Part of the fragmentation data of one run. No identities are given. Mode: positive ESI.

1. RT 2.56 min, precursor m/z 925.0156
Dominant: 922.0100
Intermediate: 923.0181
Minor: 789.9840

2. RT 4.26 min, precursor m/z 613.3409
Dominant: 613.3412

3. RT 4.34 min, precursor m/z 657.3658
Dominant: 657.3657
Minor: 133.0914

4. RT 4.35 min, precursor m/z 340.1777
Dominant: 340.1818

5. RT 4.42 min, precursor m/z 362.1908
Dominant: 362.1902
Intermediate: 218.0986; 233.0708

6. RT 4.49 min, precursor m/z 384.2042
Dominant: 384.2069
Intermediate: 133.0825

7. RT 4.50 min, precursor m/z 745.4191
Dominant: 745.4172
Minor: 742.3853

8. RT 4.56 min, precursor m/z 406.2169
Dominant: 406.2175
Intermediate: 133.0877; 403.7127

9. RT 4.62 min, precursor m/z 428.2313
Dominant: 428.2316
Minor: 133.0900; 144.0772; 425.2276; 426.2150

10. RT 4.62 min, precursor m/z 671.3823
Dominant: 671.3834

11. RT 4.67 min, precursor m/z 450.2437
Dominant: 450.2432
Intermediate: 447.2345
Minor: 133.0850; 177.1130; 425.7354; 447.7308; 448.2262

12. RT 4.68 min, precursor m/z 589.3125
Dominant: 589.3113
Intermediate: 586.3047; 586.8058
Minor: 133.0862; 217.1016; 261.1273; 305.1564; 437.2388; 525.2836; 587.3104

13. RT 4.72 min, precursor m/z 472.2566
Dominant: 472.2556
Intermediate: 133.0877; 469.2495; 469.7494
Minor: 144.0749; 166.0887; 177.1130; 233.0676; 263.1327; 470.2405

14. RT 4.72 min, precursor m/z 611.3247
Dominant: 611.3242
Intermediate: 437.2333; 608.3172; 608.8108; 609.3165
Minor: 133.0875; 217.1031; 349.1862; 393.2102; 481.2573

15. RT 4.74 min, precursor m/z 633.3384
Dominant: 633.3373
Intermediate: 630.3295; 630.8286; 631.3308
Minor: 173.0781; 177.1159; 217.1059; 261.1339; 393.2096; 437.2320

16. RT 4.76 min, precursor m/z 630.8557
Dominant: 393.2139; 481.2558
Intermediate: 111.0454; 243.1217; 305.1613; 349.1839; 415.1907; 437.2359; 608.8278; 629.3011

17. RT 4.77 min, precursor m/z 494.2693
Dominant: 494.2702
Intermediate: 133.0867
Minor: 144.0762; 177.1141; 202.1076; 491.2585; 491.7604

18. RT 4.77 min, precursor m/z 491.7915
Dominant: 144.0780; 177.1126; 469.2436

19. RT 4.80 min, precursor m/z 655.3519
Dominant: 655.3505
Intermediate: 652.3479; 653.3496
Minor: 113.0564; 133.0851; 177.1115; 349.1844; 437.2356; 481.2645; 652.8453

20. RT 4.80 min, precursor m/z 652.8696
Dominant: 133.0887; 349.1830; 393.2091; 437.2375; 481.2609; 525.2820; 630.3292
Intermediate: 243.1223; 305.1546; 569.3199

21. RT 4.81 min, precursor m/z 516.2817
Dominant: 516.2828
Minor: 133.0884; 144.0754; 166.0898; 177.1120; 513.7778; 514.2734; 514.7682

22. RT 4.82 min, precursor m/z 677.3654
Dominant: 677.3651
Intermediate: 674.3544; 674.8571; 675.3568
Minor: 133.0847; 243.1183; 261.1314; 305.1576; 349.1818; 393.2089

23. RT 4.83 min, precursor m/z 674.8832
Dominant: 111.0443; 133.0841; 261.1286; 349.1862; 393.2100; 525.2828
Intermediate: 305.1552; 394.2150

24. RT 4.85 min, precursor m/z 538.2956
Dominant: 538.2944
Minor: 133.0868; 144.0778; 166.0887; 177.1152; 262.1187; 535.2761; 535.7893; 536.7820

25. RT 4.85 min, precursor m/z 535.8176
Dominant: 133.0852; 166.0867; 177.1118; 188.1023
Intermediate: 144.0769

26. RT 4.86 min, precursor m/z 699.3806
Dominant: 699.3782
Intermediate: 696.3693; 697.3657
Minor: 133.0846; 177.1130; 437.2387; 481.2635; 482.2635; 696.8765

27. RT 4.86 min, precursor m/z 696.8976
Dominant: 133.0850; 243.1263; 261.1326; 305.1533; 349.1870; 393.2078; 437.2393; 481.2586; 525.2874
Intermediate: 569.3225

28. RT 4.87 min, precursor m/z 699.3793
Dominant: 699.3776
Intermediate: 696.3611; 697.3766
Minor: 133.0852; 177.1136; 349.1873; 437.2393; 525.2844; 696.8701

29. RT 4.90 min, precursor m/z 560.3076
Dominant: 560.3085
Intermediate: 144.0773
Minor: 133.0866; 166.0901; 177.1073; 221.1395; 557.2912; 557.8030

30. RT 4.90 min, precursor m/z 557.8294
Dominant: 133.0848; 144.0775; 166.0882; 177.1126
Intermediate: 188.1038

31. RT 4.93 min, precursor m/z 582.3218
Dominant: 582.3218
Intermediate: 144.0747; 177.1152
Minor: 133.0852; 221.1387; 579.3196; 579.8196

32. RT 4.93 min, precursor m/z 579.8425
Dominant: 133.0851; 144.0789; 166.0904; 177.1106; 188.1007; 479.2449

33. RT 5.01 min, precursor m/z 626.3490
Dominant: 626.3464
Intermediate: 133.0842
Minor: 144.0777; 623.8408

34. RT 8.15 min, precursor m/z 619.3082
Dominant: 619.3085
Minor: 177.1168; 499.3553; 500.3669; 539.3537

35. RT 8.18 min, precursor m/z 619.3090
Dominant: 619.3082
Minor: 133.0887; 499.3629; 500.3641; 539.3566; 617.3646

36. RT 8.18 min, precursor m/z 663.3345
Dominant: 663.3353
Minor: 543.3841; 661.3944

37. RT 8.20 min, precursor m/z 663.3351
Dominant: 663.3344
Minor: 543.3874; 561.3957; 563.4028; 661.3993

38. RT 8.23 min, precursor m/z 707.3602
Dominant: 707.3586
Minor: 227.2051; 587.4055; 607.4333

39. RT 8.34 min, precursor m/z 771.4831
Dominant: 771.4858

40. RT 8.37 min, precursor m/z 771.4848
Dominant: 771.4874
Minor: 133.0859

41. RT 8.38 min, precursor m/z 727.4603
Dominant: 727.4595

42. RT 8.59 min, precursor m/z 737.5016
Dominant: 737.5014

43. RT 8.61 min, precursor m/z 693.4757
Dominant: 693.4755
Minor: 691.5158

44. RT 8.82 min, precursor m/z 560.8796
Dominant: 133.0861; 177.1095; 289.1606
Intermediate: 188.1006; 232.1312; 261.2212; 305.2461; 377.2088; 421.2253

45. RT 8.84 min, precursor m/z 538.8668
Dominant: 133.0865; 144.0767; 177.1125; 289.1564; 333.1874; 340.3151
Intermediate: 166.0902; 283.2625; 375.2003; 481.2584

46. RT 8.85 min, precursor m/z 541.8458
Dominant: 541.8432
Intermediate: 133.0878; 144.0753; 377.2091
Minor: 143.0331; 177.1090; 289.1601; 329.2065; 333.1868; 371.2257

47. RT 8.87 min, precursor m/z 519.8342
Dominant: 519.8309
Intermediate: 517.3674
Minor: 133.0875; 144.0778; 166.0943; 221.1402; 359.2118; 377.2064; 457.1727

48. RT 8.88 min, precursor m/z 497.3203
Dominant: 497.3191
Intermediate: 133.0865
Minor: 144.0782; 166.0918; 177.1115; 221.1409; 289.1630; 333.1861; 377.2119; 421.2300

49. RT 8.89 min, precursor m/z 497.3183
Dominant: 497.3190
Minor: 133.0862; 144.0771; 166.0903; 177.1104; 188.1064; 333.1918; 377.2133; 413.2918; 419.2249

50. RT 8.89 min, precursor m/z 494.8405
Dominant: 133.0875; 166.0907; 177.1124; 333.1876; 377.2131
Intermediate: 144.0766; 221.1400; 421.2374; 427.2084; 481.2628

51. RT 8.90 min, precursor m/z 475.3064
Dominant: 475.3052
Intermediate: 144.0760; 333.1906; 473.3422
Minor: 133.0848; 177.1139; 375.2043; 377.2103; 419.2264; 437.2418

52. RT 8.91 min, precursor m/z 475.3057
Dominant: 475.3055
Intermediate: 133.0841; 333.1922; 473.3448
Minor: 144.0763; 166.0906; 177.1115; 399.2704; 419.2294; 472.2960

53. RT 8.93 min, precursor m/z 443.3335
Dominant: 443.3319
Minor: 133.0884

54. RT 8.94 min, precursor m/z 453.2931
Dominant: 453.2930
Minor: 133.0858; 144.0774; 177.1122; 188.1002; 289.1602; 385.2528; 419.2349; 450.7783; 451.2940

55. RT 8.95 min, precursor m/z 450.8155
Dominant: 133.0864; 144.0785; 166.0913; 177.1113; 289.1690; 333.1889; 375.2089; 377.2154; 437.2384

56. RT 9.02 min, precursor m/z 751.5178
Dominant: 751.5174

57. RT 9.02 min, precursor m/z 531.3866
Dominant: 531.3868
Minor: 471.2278

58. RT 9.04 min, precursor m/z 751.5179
Dominant: 751.5172

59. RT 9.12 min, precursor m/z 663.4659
Dominant: 663.4648
Minor: 661.4154

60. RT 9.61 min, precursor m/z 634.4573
Dominant: 634.4557
Minor: 283.2584; 632.0591

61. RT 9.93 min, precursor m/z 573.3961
Dominant: 573.3949

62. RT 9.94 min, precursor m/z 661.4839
Dominant: 661.4861
Minor: 311.2968

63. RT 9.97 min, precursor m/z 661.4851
Dominant: 661.4849

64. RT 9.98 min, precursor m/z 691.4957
Dominant: 691.4959

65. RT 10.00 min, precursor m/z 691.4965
Dominant: 691.4956
Minor: 133.0852

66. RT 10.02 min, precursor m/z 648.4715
Dominant: 647.4701
Intermediate: 648.4723

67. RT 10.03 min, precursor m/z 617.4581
Dominant: 617.4587
Minor: 311.2948

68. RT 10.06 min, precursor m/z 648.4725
Dominant: 647.4700
Intermediate: 648.4720

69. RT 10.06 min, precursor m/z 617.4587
Dominant: 617.4584

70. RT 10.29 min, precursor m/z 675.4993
Dominant: 675.5007
Intermediate: 675.3754

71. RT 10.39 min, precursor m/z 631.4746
Dominant: 631.4745
Minor: 628.4049

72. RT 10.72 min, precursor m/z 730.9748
Dominant: 730.9744
Intermediate: 144.0761; 166.0901; 333.1864; 377.2137
Minor: 133.0823; 413.2965; 728.9974

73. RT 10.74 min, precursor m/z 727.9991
Dominant: 133.0851; 144.0767; 166.0874; 177.1129; 221.1392
Intermediate: 188.1053; 377.2125; 421.2485

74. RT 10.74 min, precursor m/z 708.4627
Dominant: 708.4609
Intermediate: 166.0905
Minor: 133.0847; 144.0773; 175.0995; 177.1125; 188.1044; 377.2116

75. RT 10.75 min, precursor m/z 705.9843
Dominant: 133.0863; 144.0753; 166.0890; 177.1132; 188.1039
Intermediate: 131.0697; 243.1502; 314.2455; 377.2153; 421.2423

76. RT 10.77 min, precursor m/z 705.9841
Dominant: 133.0864; 144.0776; 177.1125
Intermediate: 166.0878; 188.1056; 221.1387; 305.1549; 333.1929; 377.2151; 378.2144

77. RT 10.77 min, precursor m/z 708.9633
Dominant: 708.9613
Intermediate: 133.0838; 177.1137; 421.2443
Minor: 144.0759; 166.0907; 188.1016; 377.2164

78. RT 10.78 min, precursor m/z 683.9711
Dominant: 133.0865; 144.0773; 166.0886; 177.1121
Intermediate: 134.0889; 161.1215; 210.1149; 221.1363; 265.1669; 377.2177

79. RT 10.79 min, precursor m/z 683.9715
Dominant: 133.0867; 144.0775; 177.1115
Intermediate: 166.0917; 188.1023; 221.1383; 232.1282; 333.1894; 377.2156; 421.2402

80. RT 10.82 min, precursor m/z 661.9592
Dominant: 133.0847; 177.1111; 659.4733
Intermediate: 144.0774; 155.0954; 166.0897; 188.1030; 221.1395; 377.2133; 543.3868

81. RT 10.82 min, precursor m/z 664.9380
Dominant: 664.9370
Intermediate: 133.0851
Minor: 144.0777; 166.0877; 177.1115; 188.1000; 232.1324; 333.1931; 377.2120

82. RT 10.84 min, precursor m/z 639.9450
Dominant: 133.0862; 144.0762; 177.1117; 210.1180
Intermediate: 102.0649; 166.0897; 221.1362; 333.1870; 377.2169; 421.2397

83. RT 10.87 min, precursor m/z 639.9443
Dominant: 133.0859; 177.1112; 333.1889; 377.2151
Intermediate: 144.0770; 166.0882; 188.1013; 232.1297; 285.2782; 469.3499

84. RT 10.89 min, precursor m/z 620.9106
Dominant: 620.9103
Intermediate: 144.0752; 166.0893
Minor: 133.0854; 210.1160; 221.1379; 333.1746; 421.2445

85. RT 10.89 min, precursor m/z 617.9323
Dominant: 133.0865; 166.0884; 177.1109; 188.1015; 333.1890; 615.4425
Intermediate: 144.0743; 375.1935; 377.2180; 421.2422

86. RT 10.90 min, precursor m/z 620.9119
Dominant: 620.9116
Minor: 133.0858; 144.0765; 166.0891; 188.1005; 210.1137

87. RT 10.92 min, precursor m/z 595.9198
Dominant: 133.0854; 144.0779; 166.0904; 177.1127; 221.1402
Intermediate: 188.1023; 197.2312; 377.2163; 421.2367; 513.3817

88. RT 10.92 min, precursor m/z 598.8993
Dominant: 598.8986
Minor: 127.1480; 133.0852; 144.0786; 165.0555; 166.0862; 177.1125; 289.1529; 377.2205

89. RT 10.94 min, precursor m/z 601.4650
Dominant: 601.4623
Intermediate: 598.3972; 598.9000; 599.4017
Minor: 165.0555; 599.9083

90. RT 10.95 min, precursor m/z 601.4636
Dominant: 601.4645
Intermediate: 598.3993; 598.9008; 599.3992
Minor: 599.8976

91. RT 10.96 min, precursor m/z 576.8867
Dominant: 576.8831
Minor: 333.1892

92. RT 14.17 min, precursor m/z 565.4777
Dominant: 565.4785
Minor: 564.4303; 564.9213

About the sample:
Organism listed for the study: Homo sapiens
Instrument: maXis
Preparation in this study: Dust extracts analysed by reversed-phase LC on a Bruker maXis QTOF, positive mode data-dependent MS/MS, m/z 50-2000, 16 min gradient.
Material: child mattress dust
Health: no asthma
Project: Mattress Dust
